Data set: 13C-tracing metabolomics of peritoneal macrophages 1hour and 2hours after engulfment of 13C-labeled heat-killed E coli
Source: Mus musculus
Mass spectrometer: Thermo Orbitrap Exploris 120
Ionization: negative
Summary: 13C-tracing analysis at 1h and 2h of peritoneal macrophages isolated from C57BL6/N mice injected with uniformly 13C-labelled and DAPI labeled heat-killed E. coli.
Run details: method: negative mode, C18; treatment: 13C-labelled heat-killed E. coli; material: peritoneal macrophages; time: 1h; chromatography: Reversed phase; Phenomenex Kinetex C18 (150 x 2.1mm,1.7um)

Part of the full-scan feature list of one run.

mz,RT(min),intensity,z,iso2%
75.395,2.94,5.9e4,-,-
389.296,2.95,2.7e5,-,-
423.145,2.95,1.2e5,-,-
846.638,2.95,1.0e5,-,-
439.284,2.95,9.5e4,-,-
178.067,2.95,8.9e4,-,-
613.560,2.95,8.6e4,-,-
240.081,2.95,6.8e4,-,-
870.579,2.95,1.2e5,-,-
91.816,2.95,1.1e5,-,-
275.059,2.95,9.0e4,-,-
168.989,2.95,8.8e4,-,-
126.905,2.95,7.9e4,-,-
367.216,2.95,6.5e4,-,-
365.279,2.96,5.2e5,-,-
167.837,2.96,1.3e5,-,-
371.138,2.96,8.5e4,-,-
116.933,2.96,1.4e5,-,-
115.004,2.96,9.7e4,-,-
266.151,2.96,1.7e5,-,-
845.631,2.96,1.2e5,-,-
369.268,2.97,5.9e5,-,-
120.032,2.97,4.1e5,-,-
147.959,2.97,1.4e5,-,-
169.834,2.97,1.1e5,-,-
852.611,2.97,1.1e5,-,-
823.441,2.97,8.9e4,-,-
299.045,2.97,7.5e4,-,-
145.027,2.97,6.9e4,-,-
538.378,2.97,9.4e4,-,-
591.343,2.97,8.9e4,-,-
715.423,2.97,8.0e4,-,-
484.331,2.97,7.7e4,-,-
365.278,2.98,5.9e5,-,-
202.970,2.98,1.5e5,-,-
306.201,2.98,1.1e5,-,-
311.982,2.98,9.1e4,-,-
281.129,2.98,8.9e4,-,-
65.482,2.98,7.9e4,-,-
618.484,2.98,7.8e4,-,-
443.268,2.98,7.1e4,-,-
293.175,2.98,7.1e4,-,-
367.246,2.98,2.9e5,-,-
736.487,2.98,1.2e5,-,-
112.015,2.98,1.0e5,-,-
327.180,2.98,1.0e5,-,-
343.164,2.98,8.7e4,-,-
445.248,2.98,7.5e4,-,-
794.528,2.98,6.4e4,-,-
547.235,2.99,1.2e5,-,-
714.428,2.99,9.9e4,-,-
134.865,2.99,9.5e4,-,-
850.469,2.99,7.6e4,-,-
615.360,2.99,7.4e4,-,-
338.237,2.99,6.0e4,-,-
511.340,2.99,1.4e5,-,-
242.176,2.99,1.0e5,-,-
525.357,2.99,9.1e4,-,-
125.900,2.99,7.8e4,-,-
713.493,3.00,1.5e5,-,-
127.341,3.00,1.5e5,-,-
97.328,3.00,1.2e5,-,-
773.634,3.00,9.5e4,-,-
83.394,3.00,5.9e4,-,-
305.216,3.00,5.7e4,-,-
835.533,3.00,1.3e5,-,-
82.972,3.00,7.1e4,-,-
75.009,3.00,6.2e4,-,-
389.326,3.00,2.2e5,-,-
537.394,3.01,2.3e5,-,-
144.041,3.01,9.9e4,-,-
631.365,3.01,8.5e4,-,-
657.461,3.01,7.2e4,-,-
121.016,3.01,6.9e4,-,-
80.391,3.01,6.2e4,-,-
725.522,3.01,1.2e5,-,-
411.234,3.01,1.2e5,-,-
446.171,3.01,1.0e5,-,-
529.297,3.01,9.8e4,-,-
519.258,3.01,6.8e4,-,-
108.902,3.01,6.6e4,-,-
365.279,3.02,5.6e5,-,-
112.999,3.02,1.4e5,-,-
539.390,3.02,1.1e5,-,-
793.557,3.02,8.4e4,-,-
374.133,3.02,7.5e4,-,-
65.059,3.02,3.8e5,-,-
561.438,3.02,3.4e5,1,-
422.151,3.02,1.9e5,-,-
896.587,3.02,1.6e5,-,-
301.239,3.02,1.4e5,-,-
65.170,3.02,1.3e5,-,-
630.370,3.02,8.4e4,-,-
402.143,3.02,8.4e4,-,-
509.337,3.03,3.9e5,-,-
495.318,3.03,3.3e5,-,-
483.328,3.03,2.9e5,-,-
429.214,3.03,2.1e5,-,-
509.394,3.03,1.3e5,-,-
199.007,3.03,1.0e5,-,-
